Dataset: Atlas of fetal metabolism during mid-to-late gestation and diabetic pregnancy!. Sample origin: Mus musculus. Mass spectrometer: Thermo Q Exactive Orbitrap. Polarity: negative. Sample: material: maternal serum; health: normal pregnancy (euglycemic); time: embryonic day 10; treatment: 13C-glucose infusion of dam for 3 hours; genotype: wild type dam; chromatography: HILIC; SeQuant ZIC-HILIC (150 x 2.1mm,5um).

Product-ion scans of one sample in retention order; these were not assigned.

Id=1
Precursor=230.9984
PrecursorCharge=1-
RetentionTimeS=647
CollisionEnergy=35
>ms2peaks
74.9923	11
82.9973	2
113.0079	4
117.0031	4
125.0080	4
126.9871	100
141.0025	11
141.9743	3
144.9977	24
148.9902	6
168.9983	6
187.0078	12
222.9879	2
230.9987	20

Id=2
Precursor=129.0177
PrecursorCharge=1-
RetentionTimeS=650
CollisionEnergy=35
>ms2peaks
58.9924	65
68.9942	58
85.0279	100
85.0493	3
86.0313	9
129.0176	8

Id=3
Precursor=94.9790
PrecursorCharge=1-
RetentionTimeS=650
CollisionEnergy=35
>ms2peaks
76.9685	100
94.9790	63

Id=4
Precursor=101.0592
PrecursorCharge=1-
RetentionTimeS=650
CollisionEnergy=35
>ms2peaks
56.9943	100
57.0331	3
60.9916	55
99.0412	5
101.0592	92

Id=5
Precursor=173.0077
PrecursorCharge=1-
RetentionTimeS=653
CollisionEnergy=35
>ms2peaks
85.0279	100
86.0313	4
90.9700	2
111.0072	57
112.0104	3
129.0176	12
154.9458	23
154.9584	11

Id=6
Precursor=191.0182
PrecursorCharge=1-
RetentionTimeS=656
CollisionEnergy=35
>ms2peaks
57.0331	3
85.0279	32
86.0312	2
87.0072	44
88.0107	3
111.0072	100
112.0105	9
129.0177	6
191.0182	7

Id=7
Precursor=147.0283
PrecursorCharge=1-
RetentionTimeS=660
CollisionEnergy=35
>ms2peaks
85.0279	67
87.0073	67
129.0177	31
147.0280	100

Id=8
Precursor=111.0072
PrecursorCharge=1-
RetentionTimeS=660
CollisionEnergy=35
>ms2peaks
52.0729	4
67.0176	25
79.9044	6
83.0124	10
111.0072	100

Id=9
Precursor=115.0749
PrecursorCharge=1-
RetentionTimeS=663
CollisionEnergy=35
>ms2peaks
55.9706	6
59.0124	7
68.9942	13
71.0123	100
71.0485	21
72.0440	5
84.0413	5
115.0748	68

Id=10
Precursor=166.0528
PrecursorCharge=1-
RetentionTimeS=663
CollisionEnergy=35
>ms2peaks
60.9914	1
68.9942	16
79.9557	36
80.9637	3
122.0312	1
122.9658	4
140.9765	2
166.0527	100

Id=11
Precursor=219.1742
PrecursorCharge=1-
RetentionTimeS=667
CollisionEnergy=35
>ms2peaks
219.0953	1
219.1303	1
219.1743	100
219.2642	1

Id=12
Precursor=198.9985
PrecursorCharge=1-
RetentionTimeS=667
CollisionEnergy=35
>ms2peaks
58.9924	24
68.9942	28
78.9576	3
128.9952	100
146.9859	12
159.1129	3
176.9405	2

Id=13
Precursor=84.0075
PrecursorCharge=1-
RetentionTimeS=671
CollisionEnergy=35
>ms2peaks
56.0219	85
73.4005	100

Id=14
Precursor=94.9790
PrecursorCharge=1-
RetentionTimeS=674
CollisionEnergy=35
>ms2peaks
76.9684	100
94.9790	65

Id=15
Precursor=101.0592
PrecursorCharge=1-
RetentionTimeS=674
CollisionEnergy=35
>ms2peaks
56.9943	100
60.9916	51
74.9922	2
99.0412	4
101.0591	81

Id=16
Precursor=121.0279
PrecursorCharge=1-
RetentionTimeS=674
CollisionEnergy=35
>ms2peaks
93.0330	31
94.9915	57
121.0278	100

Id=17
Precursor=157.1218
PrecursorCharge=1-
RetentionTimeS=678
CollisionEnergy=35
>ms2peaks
66.9120	3
74.9921	8
78.9572	3
90.9697	100
113.0589	7
127.8386	2
157.1219	87

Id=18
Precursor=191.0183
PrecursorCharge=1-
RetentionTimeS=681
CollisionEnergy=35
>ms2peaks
57.0331	2
72.9917	2
73.0278	2
85.0280	33
86.0313	2
87.0072	40
88.0107	2
111.0072	100
112.0107	9
117.0178	4
129.0177	8
154.9970	3
173.0076	4
191.0185	8

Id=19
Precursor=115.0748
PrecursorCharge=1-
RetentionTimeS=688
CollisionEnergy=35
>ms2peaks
68.9942	18
71.0123	100
71.0487	16
74.9923	8
99.9240	7
115.0747	74

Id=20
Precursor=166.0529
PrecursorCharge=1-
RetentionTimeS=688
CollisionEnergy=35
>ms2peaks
60.9915	1
68.9942	14
79.9557	33
80.9635	3
122.0312	1
122.9659	5
140.9760	2
166.0527	100

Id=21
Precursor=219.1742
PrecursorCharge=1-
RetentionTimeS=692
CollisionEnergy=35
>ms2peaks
78.9575	1
219.1743	100

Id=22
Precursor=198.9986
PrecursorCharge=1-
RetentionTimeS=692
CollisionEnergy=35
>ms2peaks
58.9923	21
68.9942	29
78.9575	4
128.9952	100
146.9859	13
159.1128	5
176.9407	4

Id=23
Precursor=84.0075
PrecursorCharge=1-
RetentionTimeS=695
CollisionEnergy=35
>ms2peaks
51.7732	93
59.4071	88
64.8593	84
69.7975	100

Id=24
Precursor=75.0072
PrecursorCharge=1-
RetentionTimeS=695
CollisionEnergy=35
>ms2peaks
50.9828	3
52.3122	3
72.9915	8
73.0280	5
75.0072	100

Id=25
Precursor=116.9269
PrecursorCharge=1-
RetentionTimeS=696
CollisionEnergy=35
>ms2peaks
58.0118	2
59.0124	2
60.9916	35
72.9681	16
73.0279	23
74.9921	8
99.0068	3
99.9243	18
116.9269	100

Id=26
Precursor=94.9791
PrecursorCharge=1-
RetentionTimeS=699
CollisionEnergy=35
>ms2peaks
76.9684	100
94.9790	67

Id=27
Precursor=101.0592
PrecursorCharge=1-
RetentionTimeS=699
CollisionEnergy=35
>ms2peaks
56.9943	100
60.9916	53
99.0411	4
101.0592	72

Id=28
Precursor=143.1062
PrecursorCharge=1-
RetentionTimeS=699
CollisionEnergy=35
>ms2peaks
76.9896	26
78.9984	11
99.0799	10
99.9240	11
143.1062	100

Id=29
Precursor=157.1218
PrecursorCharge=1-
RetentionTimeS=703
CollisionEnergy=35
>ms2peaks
74.9923	8
78.9576	4
90.9697	100
113.0593	8
157.1218	64

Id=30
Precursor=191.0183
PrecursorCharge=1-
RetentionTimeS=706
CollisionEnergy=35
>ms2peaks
57.0331	3
85.0280	29
87.0072	43
88.0105	3
111.0072	100
112.0105	8
129.0177	7
191.0182	7

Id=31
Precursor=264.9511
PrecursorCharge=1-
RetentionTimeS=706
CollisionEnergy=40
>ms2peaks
78.9575	100
96.9581	6
96.9680	48
122.9838	15
136.9630	10
145.0965	6
148.9633	8
158.9238	10
166.9735	84
176.9345	16
242.9155	3
247.0339	2

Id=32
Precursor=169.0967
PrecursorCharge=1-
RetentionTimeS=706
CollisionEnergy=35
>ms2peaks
54.0103	10
87.0071	13
125.0590	12
125.0957	33
169.0970	100

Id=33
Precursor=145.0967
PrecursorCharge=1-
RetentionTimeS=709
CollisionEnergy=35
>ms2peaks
56.9943	5
60.9916	1
71.0487	1
83.0485	1
97.0752	1
101.0590	1
102.0544	1
145.0966	100

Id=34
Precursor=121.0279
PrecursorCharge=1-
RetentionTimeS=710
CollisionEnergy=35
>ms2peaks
93.0329	38
94.9913	83
108.0201	8
121.0279	100

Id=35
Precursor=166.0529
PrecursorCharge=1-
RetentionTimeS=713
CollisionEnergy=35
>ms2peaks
60.9916	1
68.9942	16
79.9557	37
80.9637	3
122.0313	1
122.9659	4
136.0514	1
140.9764	2
166.0527	100

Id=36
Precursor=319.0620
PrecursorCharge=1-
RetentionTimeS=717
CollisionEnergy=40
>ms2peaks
145.0966	100
154.9458	30
172.9564	12

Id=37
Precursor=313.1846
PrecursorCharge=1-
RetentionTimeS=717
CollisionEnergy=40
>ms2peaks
145.0966	100

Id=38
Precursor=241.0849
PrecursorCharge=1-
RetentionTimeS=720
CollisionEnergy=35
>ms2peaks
118.9810	2
145.0966	100

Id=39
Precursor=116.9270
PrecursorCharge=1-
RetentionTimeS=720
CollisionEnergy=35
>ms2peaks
59.0123	1
60.9916	6
72.9682	2
73.0280	4
74.9922	1
99.9242	18
100.9244	1
116.9269	100

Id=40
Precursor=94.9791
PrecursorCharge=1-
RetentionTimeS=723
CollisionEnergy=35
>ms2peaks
76.9684	100
94.9790	66

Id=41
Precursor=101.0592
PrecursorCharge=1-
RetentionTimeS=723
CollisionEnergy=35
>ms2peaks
56.9943	100
60.9916	57
99.0411	6
101.0591	85

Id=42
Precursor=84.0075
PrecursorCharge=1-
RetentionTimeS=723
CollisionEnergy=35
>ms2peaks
78.3595	88
82.0995	100

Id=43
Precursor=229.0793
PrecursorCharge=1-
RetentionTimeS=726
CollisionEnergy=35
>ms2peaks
115.9098	10
131.9040	5
141.0647	3
143.0811	2
145.0966	100
163.0471	3
165.0633	3
181.0578	33
183.0732	3
185.0891	22
199.0686	9
202.9416	3
225.0479	8
229.0789	6

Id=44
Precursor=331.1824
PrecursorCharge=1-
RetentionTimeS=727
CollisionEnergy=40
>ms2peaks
80.9738	7
145.0964	80
157.9926	13
185.0041	44
203.0869	25
212.0403	19
239.0511	12
241.0670	34
251.8377	8
258.0936	93
283.1132	10
285.1295	14
294.1315	15
295.1138	11
312.1406	100
317.1336	8
331.1815	32

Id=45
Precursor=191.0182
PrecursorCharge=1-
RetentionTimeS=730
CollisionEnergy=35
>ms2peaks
57.0331	4
85.0279	28
86.0312	2
87.0072	47
88.0104	3
111.0072	100
112.0105	9
129.0176	7
191.0182	6

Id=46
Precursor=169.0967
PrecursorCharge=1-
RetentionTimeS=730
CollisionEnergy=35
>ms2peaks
71.0125	6
125.0957	10
142.1223	5
169.0967	100

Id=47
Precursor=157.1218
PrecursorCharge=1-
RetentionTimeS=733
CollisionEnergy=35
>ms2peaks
74.9920	7
90.9697	51
113.0587	8
157.1219	100

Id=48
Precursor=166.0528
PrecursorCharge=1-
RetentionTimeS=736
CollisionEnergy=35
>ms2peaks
60.9916	1
68.9942	16
79.9557	35
80.9636	3
122.0312	2
122.9660	3
140.9763	2
166.0527	100

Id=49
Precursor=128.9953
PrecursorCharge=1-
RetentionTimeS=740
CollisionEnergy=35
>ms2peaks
58.9924	77
68.9942	68
85.0278	11
106.9621	2
128.9952	100

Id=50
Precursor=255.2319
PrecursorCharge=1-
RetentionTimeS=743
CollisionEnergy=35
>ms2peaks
236.9023	4
255.2319	100

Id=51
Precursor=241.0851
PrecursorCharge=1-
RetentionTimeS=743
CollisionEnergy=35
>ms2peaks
80.9635	7
128.8264	5
145.0967	100
170.1396	6
211.0157	5
225.0243	12

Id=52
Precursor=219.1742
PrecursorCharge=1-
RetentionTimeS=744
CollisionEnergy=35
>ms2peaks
99.9700	1
145.9753	1
215.0338	1
219.1742	100

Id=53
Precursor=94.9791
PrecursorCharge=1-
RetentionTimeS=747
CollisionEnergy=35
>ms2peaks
76.9684	100
94.9790	67

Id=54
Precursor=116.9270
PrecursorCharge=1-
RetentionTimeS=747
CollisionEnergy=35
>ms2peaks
60.9916	9
72.9682	4
73.0279	6
74.9922	2
99.9242	17
114.0457	1
116.9270	100

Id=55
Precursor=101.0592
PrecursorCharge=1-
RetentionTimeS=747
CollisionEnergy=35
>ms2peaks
56.9943	100
60.9916	58
74.9923	3
99.0412	4
101.0592	80

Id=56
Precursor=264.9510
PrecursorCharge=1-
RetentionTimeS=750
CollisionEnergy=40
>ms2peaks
66.9011	4
78.9574	100
96.9586	6
96.9681	30
104.9519	5
122.9839	11
124.1621	4
136.9635	11
148.9627	11
158.9242	13
166.9736	89
176.9342	22
178.0483	5
191.0059	5
240.0044	5

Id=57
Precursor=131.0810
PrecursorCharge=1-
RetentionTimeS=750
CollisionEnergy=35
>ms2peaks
73.0278	2
75.0780	2
87.0435	6
88.0387	4
103.0612	2
125.0779	2
131.0809	100

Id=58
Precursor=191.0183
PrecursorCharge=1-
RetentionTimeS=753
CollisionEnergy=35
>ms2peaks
57.0331	3
85.0279	32
86.0313	2
87.0072	47
88.0105	3
111.0072	100
112.0105	9
129.0177	6
191.0185	6

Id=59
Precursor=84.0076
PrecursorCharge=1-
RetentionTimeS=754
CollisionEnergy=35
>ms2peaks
53.1720	89
60.2636	84
76.3954	93
81.2580	100

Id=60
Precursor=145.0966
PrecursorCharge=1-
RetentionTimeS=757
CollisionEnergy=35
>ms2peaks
56.9943	16
60.9914	3
71.0485	3
74.0231	2
83.0484	6
101.0589	8
102.0541	3
145.0966	100

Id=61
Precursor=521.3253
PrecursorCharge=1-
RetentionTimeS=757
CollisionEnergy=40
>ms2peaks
131.0809	83
156.0766	7
173.1028	100
173.1254	2
335.3162	2

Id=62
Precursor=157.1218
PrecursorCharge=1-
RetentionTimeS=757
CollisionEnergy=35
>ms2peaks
74.9921	7
78.9573	4
90.9698	73
90.9939	3
113.0587	5
157.1219	100

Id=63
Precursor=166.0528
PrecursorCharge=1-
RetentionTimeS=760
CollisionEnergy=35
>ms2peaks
60.9915	1
68.9942	19
79.9557	35
80.9636	4
122.0313	2
122.9660	3
140.9765	1
166.0527	100
